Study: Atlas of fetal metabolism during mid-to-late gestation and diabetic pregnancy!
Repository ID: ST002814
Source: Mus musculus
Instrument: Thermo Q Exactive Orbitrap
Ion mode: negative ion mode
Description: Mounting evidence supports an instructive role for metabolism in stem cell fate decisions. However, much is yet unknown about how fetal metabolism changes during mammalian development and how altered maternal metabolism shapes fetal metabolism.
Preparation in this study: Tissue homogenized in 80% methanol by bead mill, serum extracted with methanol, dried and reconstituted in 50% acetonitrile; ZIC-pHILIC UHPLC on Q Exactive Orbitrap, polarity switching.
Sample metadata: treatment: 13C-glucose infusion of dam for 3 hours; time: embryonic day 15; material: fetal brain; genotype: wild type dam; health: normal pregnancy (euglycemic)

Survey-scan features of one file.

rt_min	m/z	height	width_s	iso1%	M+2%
4.42	291.0868	3.1e4	16	-	-
4.42	142.0850	3.0e4	41	-	-
4.42	253.0841	2.9e4	261	-	-
4.42	446.1743	2.4e4	13	-	-
4.47	207.0752	2.0e5	29	10	-
4.47	151.9792	1.3e5	19	-	-
4.47	152.0066	8.7e4	25	-	-
4.47	173.9819	8.2e4	31	-	-
4.47	151.9951	7.7e4	19	-	-
4.47	322.1114	7.5e4	32	-	-
4.47	370.0892	7.3e4	22	-	-
4.47	342.0106	5.4e4	22	-	-
4.47	106.9787	3.5e4	19	-	-
4.47	197.0198	3.4e4	32	-	-
4.47	324.1638	2.7e4	22	-	-
4.47	166.0588	2.4e4	56	-	-
4.47	168.0562	2.3e4	97	-	-
4.47	231.0964	2.1e4	25	-	-
4.47	152.0251	1.9e4	16	-	-
4.47	223.1066	1.8e4	53	-	-
4.47	341.0433	1.6e4	19	-	-
4.53	130.0892	9.5e4	38	-	-
4.53	308.0709	8.8e4	19	-	-
4.53	243.9658	8.2e4	19	-	-
4.53	411.1235	7.5e4	32	-	-
4.53	196.0706	3.8e4	35	-	-
4.53	241.1059	3.3e4	35	-	-
4.53	128.0486	2.7e4	28	-	-
4.53	447.2056	1.9e4	35	-	-
4.58	130.0801	1.5e5	38	-	-
4.58	130.1020	1.5e5	22	-	-
4.58	280.0763	1.1e5	15	19	-
4.58	146.9637	1.1e5	16	-	-
4.58	236.9776	7.2e4	15	-	-
4.58	348.0883	6.3e4	34	-	-
4.58	152.0223	6.3e4	22	-	-
4.58	235.9513	5.4e4	19	-	-
4.58	130.0934	4.9e4	44	-	-
4.58	267.0812	2.8e4	13	-	-
4.58	151.9889	2.7e4	22	-	-
